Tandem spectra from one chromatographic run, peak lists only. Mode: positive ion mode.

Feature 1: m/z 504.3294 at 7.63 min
mz_values: [135.048, 145.103, 147.110, 162.090, 163.102, 178.121, 181.118, 190.122, 208.133, 209.112, 234.113, 234.147, 236.125, 238.133, 247.093, 249.103, 252.125, 254.132, 259.058, 298.059, 304.048, 305.177, 332.186, 335.342, 363.248, 388.260, 390.185, 392.197, 393.206, 442.293, 444.309, 445.306, 446.280, 477.328, 501.306, 504.329]
intensity_values: [5, 6, 7, 5, 12, 4, 4, 25, 10, 4, 15, 6, 45, 4, 7, 8, 4, 20, 4, 4, 4, 18, 21, 4, 5, 5, 11, 27, 7, 6, 43, 14, 7, 5, 4, 100]

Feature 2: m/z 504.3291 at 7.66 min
mz_values: [107.034, 108.052, 109.064, 118.989, 162.125, 164.116, 180.102, 180.138, 183.123, 190.119, 191.103, 201.104, 206.108, 207.133, 209.133, 216.097, 218.141, 222.125, 234.104, 236.126, 237.120, 249.113, 254.139, 284.058, 305.172, 316.199, 332.182, 388.244, 392.199, 393.196, 442.299, 444.307, 444.358, 445.239, 445.310, 504.328]
intensity_values: [4, 7, 6, 5, 6, 4, 4, 5, 4, 16, 5, 4, 4, 4, 5, 16, 5, 5, 5, 38, 5, 11, 14, 6, 9, 4, 22, 6, 19, 6, 5, 46, 6, 4, 15, 100]

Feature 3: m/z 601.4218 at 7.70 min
mz_values: [117.088, 129.070, 163.086, 176.133, 198.123, 215.142, 226.098, 233.154, 273.158, 281.168, 301.200, 313.209, 315.056, 331.208, 345.227, 354.184, 371.233, 389.245, 390.246, 409.266, 410.241, 435.212, 438.328, 445.266, 447.288, 481.275, 491.256, 499.053, 501.289, 505.352, 521.395, 534.996, 543.371, 558.006, 563.415, 598.388]
intensity_values: [60, 27, 25, 28, 22, 28, 22, 22, 29, 28, 58, 48, 21, 50, 22, 26, 39, 100, 45, 28, 27, 25, 31, 42, 35, 21, 40, 23, 34, 22, 92, 21, 62, 39, 28, 66]

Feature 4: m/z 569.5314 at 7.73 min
mz_values: [97.045, 97.103, 109.062, 113.077, 117.038, 131.084, 147.081, 169.099, 173.095, 178.075, 217.126, 224.011, 233.186, 269.135, 281.138, 295.286, 303.276, 311.289, 313.293, 317.259, 323.129, 331.312, 377.046, 395.170, 399.033, 404.192, 456.254, 463.664, 490.005, 490.033, 506.846, 510.372, 551.517, 552.518, 566.364, 569.531]
intensity_values: [9, 10, 12, 10, 13, 8, 9, 9, 11, 10, 8, 11, 8, 10, 7, 8, 8, 9, 10, 12, 8, 7, 12, 8, 26, 16, 9, 9, 9, 14, 11, 7, 25, 13, 9, 100]

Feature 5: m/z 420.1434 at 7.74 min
mz_values: [105.067, 105.139, 106.074, 167.991, 169.109, 169.983, 182.112, 183.083, 185.146, 196.108, 209.130, 213.111, 216.102, 239.144, 253.160, 254.159, 255.171, 260.018, 286.273, 292.127, 299.197, 313.195, 316.080, 316.213, 317.081, 333.141, 336.305, 342.096, 364.083, 365.083, 365.260, 366.081, 373.331, 417.438, 418.284, 420.144]
intensity_values: [100, 6, 17, 39, 6, 5, 5, 7, 6, 5, 5, 8, 5, 9, 26, 9, 7, 22, 7, 5, 7, 5, 19, 7, 5, 6, 6, 6, 30, 8, 7, 6, 6, 5, 5, 35]

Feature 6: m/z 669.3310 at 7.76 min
mz_values: [147.110, 175.015, 181.024, 227.043, 245.096, 246.092, 253.127, 283.103, 297.130, 301.154, 302.167, 310.306, 313.115, 361.217, 369.179, 370.182, 371.182, 383.186, 387.187, 501.146, 502.158, 557.204, 558.214, 559.209, 613.267, 613.361, 614.269, 615.280, 622.031, 623.064, 669.328]
intensity_values: [4, 4, 50, 4, 13, 5, 4, 9, 3, 26, 4, 6, 20, 4, 100, 26, 3, 4, 4, 10, 3, 27, 11, 5, 81, 3, 21, 6, 14, 3, 53]

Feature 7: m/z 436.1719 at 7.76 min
mz_values: [98.973, 103.055, 104.865, 105.070, 106.076, 116.970, 126.972, 136.013, 136.037, 158.093, 173.006, 173.122, 192.088, 193.017, 193.095, 197.145, 214.051, 223.102, 226.123, 228.016, 238.973, 254.066, 255.058, 267.083, 278.218, 283.261, 284.268, 301.146, 301.210, 319.156, 332.110, 333.109, 358.129, 390.226, 394.258, 436.168]
intensity_values: [9, 8, 8, 100, 12, 5, 7, 6, 8, 7, 5, 7, 8, 10, 7, 6, 7, 7, 5, 7, 5, 12, 7, 7, 7, 16, 10, 5, 7, 7, 38, 7, 38, 6, 8, 22]

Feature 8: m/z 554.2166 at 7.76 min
mz_values: [105.069, 133.060, 133.098, 147.057, 148.044, 161.095, 162.096, 189.122, 207.031, 209.151, 223.059, 224.062, 225.040, 225.081, 225.184, 226.042, 239.143, 240.145, 241.161, 259.152, 267.000, 281.042, 285.006, 286.007, 299.071, 300.045, 309.184, 313.204, 316.080, 355.072, 356.073, 356.116, 498.152, 519.301, 551.640, 554.222]
intensity_values: [5, 4, 4, 3, 4, 17, 4, 3, 8, 4, 17, 5, 9, 6, 3, 4, 100, 23, 5, 3, 6, 7, 13, 3, 6, 4, 3, 4, 11, 17, 4, 4, 4, 3, 4, 13]

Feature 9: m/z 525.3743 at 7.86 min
mz_values: [95.081, 106.067, 131.083, 143.081, 163.105, 172.110, 173.133, 184.081, 231.114, 236.135, 252.799, 264.124, 268.805, 308.120, 327.252, 357.001, 365.099, 411.195, 505.493, 507.451, 522.333, 522.595, 523.253, 523.391, 525.372]
intensity_values: [3, 6, 4, 3, 4, 3, 2, 4, 4, 4, 2, 5, 3, 3, 3, 2, 3, 3, 2, 4, 2, 2, 4, 2, 100]

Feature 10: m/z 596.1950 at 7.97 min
mz_values: [139.069, 175.108, 178.078, 182.005, 191.140, 200.888, 223.148, 243.184, 252.153, 257.060, 267.143, 287.882, 291.155, 299.119, 308.153, 311.159, 311.201, 312.157, 312.296, 313.125, 323.200, 359.169, 383.224, 384.220, 408.047, 423.291, 431.295, 446.087, 447.090, 451.314, 457.319, 473.769, 484.064, 535.319, 540.141, 596.189]
intensity_values: [8, 17, 9, 14, 100, 8, 9, 11, 8, 8, 7, 9, 13, 7, 8, 13, 10, 10, 7, 7, 8, 8, 8, 8, 7, 10, 9, 50, 10, 11, 7, 9, 7, 8, 13, 98]

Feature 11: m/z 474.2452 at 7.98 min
mz_values: [123.108, 131.084, 135.079, 145.102, 149.128, 152.013, 163.111, 166.998, 170.084, 173.126, 174.134, 175.111, 191.063, 191.141, 192.148, 219.103, 233.197, 249.174, 252.054, 252.155, 253.040, 260.129, 268.078, 270.076, 307.230, 312.216, 324.134, 353.234, 418.188, 418.230, 419.192, 430.300, 446.351, 471.336, 472.387, 474.249]
intensity_values: [19, 19, 15, 19, 17, 28, 15, 16, 15, 41, 21, 14, 14, 100, 38, 12, 15, 16, 14, 23, 18, 21, 15, 15, 14, 15, 15, 14, 36, 13, 27, 13, 19, 23, 13, 80]

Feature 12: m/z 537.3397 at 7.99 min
mz_values: [108.003, 137.059, 169.088, 191.102, 193.052, 195.068, 198.118, 206.160, 213.073, 214.073, 236.126, 254.132, 259.028, 264.124, 270.137, 272.157, 275.945, 280.190, 281.120, 282.273, 285.005, 289.152, 296.138, 297.147, 308.113, 335.221, 365.224, 366.263, 368.277, 378.297, 399.248, 425.208, 475.303, 481.308, 535.316, 537.344]
intensity_values: [17, 15, 18, 14, 19, 13, 17, 13, 20, 15, 89, 47, 16, 16, 24, 18, 14, 17, 15, 35, 23, 20, 22, 23, 13, 14, 13, 28, 14, 21, 14, 21, 28, 17, 24, 100]

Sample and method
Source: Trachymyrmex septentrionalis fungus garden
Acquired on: maXis
Study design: Fungus gardens of the ant Trachymyrmex septentrionalis were extracted and profiled by LC-MS/MS for metabolomics. Samples are numbered fungus garden extracts with no explicit treatment groups, alongside methanol blanks and standard mixes.
This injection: material: fungus garden; extract: DCM:MeOH 2:1; method: C18 UHPLC, maXis Q-TOF ESI
Data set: 20180213 NSF FGA metadata MassIVE
Keywords: Fungus-growing Ants, Trachymyrmex septentrionalis
